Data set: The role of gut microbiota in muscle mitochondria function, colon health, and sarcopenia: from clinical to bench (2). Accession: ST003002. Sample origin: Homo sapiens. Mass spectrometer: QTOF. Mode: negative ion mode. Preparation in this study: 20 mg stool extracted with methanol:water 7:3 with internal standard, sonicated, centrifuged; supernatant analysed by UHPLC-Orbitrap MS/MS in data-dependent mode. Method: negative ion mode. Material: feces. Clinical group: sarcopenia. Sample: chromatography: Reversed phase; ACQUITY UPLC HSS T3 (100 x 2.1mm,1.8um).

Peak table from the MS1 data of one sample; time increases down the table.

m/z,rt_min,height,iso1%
447.915,0.22,2.7e2,-
103.977,0.42,3.6e2,-
197.962,0.51,3.8e2,-
155.977,0.59,2.8e2,-
331.968,0.68,1.1e3,-
205.998,0.68,8.3e2,-
134.961,0.68,6.7e2,-
291.988,0.69,1.1e3,-
429.120,0.69,1.1e3,-
207.968,0.69,9.0e2,-
162.940,0.69,8.9e2,-
523.016,0.69,7.8e2,-
130.943,0.69,7.6e2,-
318.051,0.69,6.4e2,-
254.997,0.69,5.8e2,-
232.975,0.69,5.6e2,-
143.991,0.69,4.2e2,-
283.028,0.70,1.8e3,-
441.013,0.70,1.6e3,41
301.976,0.70,1.3e3,-
399.953,0.70,9.9e2,-
289.108,0.70,6.1e2,-
173.961,0.70,3.9e2,-
620.992,0.70,3.2e2,-
61.989,0.71,1.5e3,-
497.931,0.71,1.2e3,-
381.005,0.71,8.7e2,-
581.039,0.71,7.1e2,-
625.074,0.71,6.3e2,-
542.987,0.71,5.7e2,-
554.967,0.71,5.2e2,-
499.926,0.71,5.0e2,-
401.952,0.71,3.9e2,-
472.908,0.71,3.9e2,-
285.027,0.71,3.1e2,-
385.086,0.71,1.4e3,-
592.932,0.71,1.2e3,-
478.981,0.71,9.9e2,-
734.944,0.71,9.6e2,58
276.927,0.71,8.6e2,-
158.038,0.71,7.9e2,-
412.955,0.71,5.5e2,-
690.909,0.71,5.5e2,-
594.930,0.71,5.3e2,-
510.933,0.71,4.5e2,-
387.085,0.71,3.9e2,-
354.942,0.71,3.7e2,-
640.964,0.71,3.3e2,-
113.046,0.71,2.9e2,-
79.958,0.72,1.9e3,-
450.921,0.72,1.6e3,-
483.062,0.72,8.9e2,-
314.980,0.72,8.7e2,-
254.968,0.72,7.6e2,-
330.869,0.72,7.5e2,-
352.973,0.72,5.4e2,-
452.918,0.72,4.0e2,-
246.048,0.73,8.7e2,-
450.950,0.73,6.8e2,-
470.910,0.73,6.5e2,-
288.111,0.73,5.9e2,-
186.024,0.74,1.3e3,-
214.020,0.74,1.0e3,-
132.947,0.74,1.0e3,-
243.018,0.74,1.0e3,-
193.035,0.74,9.2e2,-
274.958,0.74,5.8e2,-
372.933,0.74,5.5e2,-
159.034,0.74,4.8e2,-
330.028,0.74,4.7e2,-
134.944,0.74,4.6e2,-
568.012,0.74,4.6e2,-
187.010,0.74,4.5e2,-
359.014,0.75,2.0e3,28
216.035,0.75,1.8e3,-
229.038,0.75,1.6e3,-
353.024,0.75,1.1e3,-
318.992,0.75,9.1e2,-
399.113,0.75,6.8e2,-
257.934,0.75,6.6e2,-
456.991,0.75,5.4e2,-
308.098,0.75,3.5e2,-
202.054,0.75,1.8e3,-
229.020,0.75,1.5e3,-
244.016,0.75,1.3e3,-
262.075,0.75,9.3e2,-
192.958,0.75,8.1e2,-
331.053,0.75,7.8e2,-
260.062,0.75,6.9e2,-
213.008,0.75,6.9e2,-
370.046,0.75,6.5e2,-
182.997,0.75,6.4e2,-
173.013,0.75,5.6e2,-
110.985,0.75,4.9e2,-
369.009,0.75,4.9e2,-
257.033,0.75,4.5e2,-
468.024,0.75,3.2e2,-
326.013,0.76,1.7e3,-
328.028,0.76,1.5e3,35
426.004,0.76,9.9e2,-
360.049,0.76,8.7e2,-
414.076,0.76,8.5e2,-
316.099,0.76,8.5e2,-
234.977,0.76,7.6e2,-
200.041,0.76,7.3e2,-
341.993,0.76,5.8e2,-
246.029,0.76,5.3e2,-
458.028,0.76,4.6e2,-
273.156,0.76,4.5e2,-
406.966,0.76,4.2e2,-
210.025,0.76,3.2e2,-
401.128,0.76,2.8e2,-
190.942,0.77,1.3e3,-
145.062,0.77,1.0e3,-
272.065,0.77,8.1e2,-
288.919,0.77,7.9e2,-
423.990,0.77,7.8e2,-
236.992,0.77,7.6e2,-
412.956,0.77,6.5e2,-
521.966,0.77,6.5e2,-
186.001,0.77,5.4e2,-
162.077,0.77,4.4e2,-
324.999,0.77,4.3e2,-
523.977,0.77,4.0e2,-
436.026,0.78,1.5e3,-
352.944,0.78,1.5e3,-
338.050,0.78,1.1e3,-
186.017,0.78,1.1e3,-
218.040,0.78,1.0e3,-
379.956,0.78,7.9e2,-
416.106,0.78,4.8e2,-
237.029,0.78,4.4e2,-
283.977,0.78,3.4e2,-
141.017,0.79,1.8e3,-
452.013,0.79,1.1e3,-
354.038,0.79,1.0e3,-
154.062,0.79,6.4e2,-
178.072,0.79,4.0e2,-
183.125,0.79,3.6e2,-
212.033,0.80,1.2e3,-
223.137,0.80,7.9e2,-
100.041,0.80,1.6e3,-
274.139,0.80,1.5e3,-
71.014,0.80,1.2e3,-
307.123,0.80,1.1e3,-
281.107,0.80,9.3e2,-
149.102,0.80,7.1e2,-
311.100,0.80,6.7e2,-
185.093,0.80,6.5e2,-
130.088,0.80,5.7e2,-
223.109,0.80,4.8e2,-
981.016,0.80,4.6e2,-
321.127,0.80,4.1e2,-
283.103,0.80,3.8e2,-
74.025,0.80,3.1e2,-
101.025,0.81,1.9e3,-
149.046,0.81,1.8e3,-
308.134,0.81,1.6e3,-
220.082,0.81,1.1e3,-
338.144,0.81,9.1e2,-
132.066,0.81,8.1e2,-
169.062,0.81,7.3e2,-
341.109,0.81,7.2e2,-
184.062,0.81,7.1e2,-
253.092,0.81,6.9e2,-
335.145,0.81,6.2e2,-
360.139,0.81,6.2e2,-
201.087,0.81,5.6e2,-
200.093,0.81,4.5e2,-
164.039,0.81,4.1e2,-
299.135,0.81,3.8e2,-
244.093,0.82,1.8e3,-
179.056,0.82,1.8e3,-
160.062,0.82,1.8e3,-
203.104,0.82,1.5e3,-
142.051,0.82,1.4e3,-
277.039,0.82,1.3e3,-
217.119,0.82,1.3e3,-
393.151,0.82,1.3e3,-
175.062,0.82,1.2e3,-
288.118,0.82,1.1e3,-
157.061,0.82,1.1e3,-
136.992,0.82,1.0e3,-
156.066,0.82,9.7e2,-
223.082,0.82,9.2e2,-
194.996,0.82,9.1e2,-
136.041,0.82,7.8e2,-
215.104,0.82,7.5e2,-
289.102,0.82,7.1e2,-
188.093,0.82,5.5e2,-
585.213,0.82,5.4e2,-
246.101,0.82,5.4e2,-
198.077,0.82,5.1e2,-
209.065,0.82,5.1e2,-
154.027,0.82,3.8e2,-
165.023,0.83,1.7e3,-
211.028,0.83,1.7e3,-
156.041,0.83,1.2e3,-
108.046,0.83,9.4e2,-
117.019,0.83,9.4e2,-
339.092,0.83,9.3e2,-
84.046,0.83,9.1e2,-
131.035,0.83,8.6e2,-
335.060,0.83,8.3e2,-
73.030,0.83,7.8e2,-
275.125,0.83,7.6e2,-
138.020,0.83,7.5e2,-
126.057,0.83,7.1e2,-
180.031,0.83,6.2e2,-
305.134,0.83,5.2e2,-
138.056,0.83,4.9e2,-
336.092,0.83,4.0e2,-
280.103,0.83,3.8e2,-
210.041,0.83,3.6e2,-
177.040,0.84,1.9e3,-
176.056,0.84,1.9e3,-
85.030,0.84,1.6e3,-
245.114,0.84,1.4e3,-
113.025,0.84,1.3e3,-
93.046,0.84,1.3e3,-
163.061,0.84,1.3e3,-
274.094,0.84,1.3e3,-
137.036,0.84,1.3e3,-
87.009,0.84,1.2e3,-
323.098,0.84,1.2e3,-
287.078,0.84,1.1e3,-
175.025,0.84,1.1e3,-
246.062,0.84,1.0e3,-
207.051,0.84,9.9e2,-
262.093,0.84,9.8e2,-
173.046,0.84,9.7e2,-
261.077,0.84,9.6e2,-
249.061,0.84,8.7e2,-
243.098,0.84,8.4e2,-
256.088,0.84,8.3e2,-
193.035,0.84,8.2e2,-
245.074,0.84,8.1e2,-
399.114,0.84,7.7e2,-
235.082,0.84,7.7e2,-
205.035,0.84,6.3e2,-
293.089,0.84,6.2e2,-
267.073,0.84,6.1e2,-
155.035,0.84,6.0e2,-
308.097,0.84,5.3e2,-
303.119,0.84,5.2e2,-
232.028,0.84,5.1e2,-
301.103,0.84,5.0e2,-
182.047,0.84,5.0e2,-
299.088,0.84,5.0e2,-
422.130,0.84,4.7e2,-
301.064,0.84,4.7e2,-
405.113,0.84,4.6e2,-
197.057,0.84,4.5e2,-
124.041,0.84,4.3e2,-
375.102,0.84,4.3e2,-
206.067,0.84,4.3e2,-
326.095,0.84,4.1e2,-
250.093,0.84,4.0e2,-
322.114,0.84,3.9e2,-
257.036,0.84,3.8e2,-
235.045,0.84,3.5e2,-
389.076,0.84,3.5e2,-
561.166,0.84,3.5e2,-
111.046,0.84,3.5e2,-
331.114,0.84,3.5e2,-
315.082,0.84,3.4e2,-
161.045,0.85,1.9e3,-
216.052,0.85,1.8e3,-
217.034,0.85,1.6e3,-
216.088,0.85,1.5e3,-
233.066,0.85,1.4e3,-
213.008,0.85,1.4e3,-
205.071,0.85,1.3e3,-
219.087,0.85,1.2e3,-
218.068,0.85,1.1e3,-
242.069,0.85,1.1e3,-
243.061,0.85,1.1e3,-
305.087,0.85,1.1e3,-
189.041,0.85,1.1e3,-
289.139,0.85,1.0e3,-
214.077,0.85,9.7e2,-
232.083,0.85,9.7e2,-
219.051,0.85,9.5e2,-
193.071,0.85,9.4e2,-
103.040,0.85,9.2e2,-
171.030,0.85,9.1e2,-
248.041,0.85,9.1e2,-
201.049,0.85,8.7e2,-
247.046,0.85,8.7e2,-
257.070,0.85,8.6e2,-
135.031,0.85,8.6e2,-
406.144,0.85,8.6e2,-
276.072,0.85,8.0e2,-
300.119,0.85,8.0e2,-
275.084,0.85,7.8e2,-
263.076,0.85,7.7e2,-
139.007,0.85,7.6e2,-
225.006,0.85,7.6e2,-
112.041,0.85,7.6e2,-
316.113,0.85,7.5e2,-
319.113,0.85,7.5e2,-
115.041,0.85,7.3e2,-
187.026,0.85,7.3e2,-
321.081,0.85,7.2e2,-
183.033,0.85,6.8e2,-
125.060,0.85,6.7e2,-
230.997,0.85,6.4e2,-
127.040,0.85,5.8e2,-
110.984,0.85,5.6e2,-
309.082,0.85,5.6e2,-
234.061,0.85,5.5e2,-
211.072,0.85,5.3e2,-
302.135,0.85,5.1e2,-
359.073,0.85,5.0e2,-
286.097,0.85,4.9e2,-
337.077,0.85,4.8e2,-
208.028,0.85,4.7e2,-
307.099,0.85,4.4e2,-
98.025,0.85,4.2e2,-
298.102,0.85,4.2e2,-
303.074,0.85,4.1e2,-
212.057,0.85,4.1e2,-
87.045,0.85,4.0e2,-
304.067,0.85,3.9e2,-
273.108,0.85,3.7e2,-
129.057,0.85,3.5e2,-
166.052,0.85,3.5e2,-
271.054,0.85,3.4e2,-
284.124,0.85,3.2e2,-
261.005,0.85,1.9e3,-
167.003,0.85,1.8e3,-
163.007,0.85,1.8e3,-
224.092,0.85,1.8e3,-
292.103,0.85,1.7e3,-
197.013,0.85,1.6e3,-
272.079,0.85,1.5e3,-
182.997,0.85,1.5e3,-
125.025,0.85,1.4e3,-
183.016,0.85,1.4e3,-
148.008,0.85,1.3e3,-
317.098,0.85,1.2e3,-
323.097,0.85,1.1e3,-
215.056,0.85,1.1e3,-
129.020,0.85,1.1e3,-
185.046,0.85,1.0e3,-
215.023,0.85,1.0e3,-
159.030,0.85,9.5e2,-
215.002,0.85,9.0e2,-
228.098,0.85,8.8e2,-
177.020,0.85,8.5e2,-
243.016,0.85,8.5e2,-
255.018,0.85,7.2e2,-
97.030,0.85,6.9e2,-
277.002,0.85,6.7e2,-
209.012,0.85,6.6e2,-
248.077,0.85,6.2e2,-
82.961,0.85,6.1e2,-
253.044,0.85,6.1e2,-
143.037,0.85,5.4e2,-
256.977,0.85,5.1e2,-
349.076,0.85,5.1e2,-
94.981,0.85,4.9e2,-
135.045,0.85,4.7e2,-
178.018,0.85,4.5e2,-
168.029,0.85,4.3e2,-
199.070,0.85,4.2e2,-
109.030,0.85,3.9e2,-
234.098,0.85,3.7e2,-
210.087,0.85,3.5e2,-
179.002,0.85,3.4e2,-
237.007,0.85,3.2e2,-
267.019,0.85,3.1e2,-
343.994,0.86,1.1e3,-
170.046,0.86,1.1e3,-
100.077,0.86,8.0e2,-
245.013,0.86,5.6e2,-
149.025,0.86,5.6e2,-
299.044,0.86,5.1e2,-
268.014,0.86,4.5e2,-
383.119,0.86,4.4e2,-
83.014,0.86,3.8e2,-
459.143,0.86,3.7e2,-
164.037,0.86,3.3e2,-
180.067,0.87,1.2e3,-
386.093,0.87,5.1e2,-
272.024,0.87,4.8e2,-
157.035,0.89,6.4e2,-
301.026,0.89,4.4e2,-
258.083,0.89,4.4e2,-
205.000,0.89,4.1e2,-
359.014,0.90,1.4e3,-
348.986,0.90,8.6e2,-
291.989,0.90,8.2e2,-
176.981,0.90,8.1e2,-
361.988,0.90,8.0e2,-
173.013,0.90,7.0e2,-
108.021,0.90,4.3e2,-
178.978,0.90,3.4e2,-
286.023,0.90,3.4e2,-
219.978,0.90,1.3e3,-
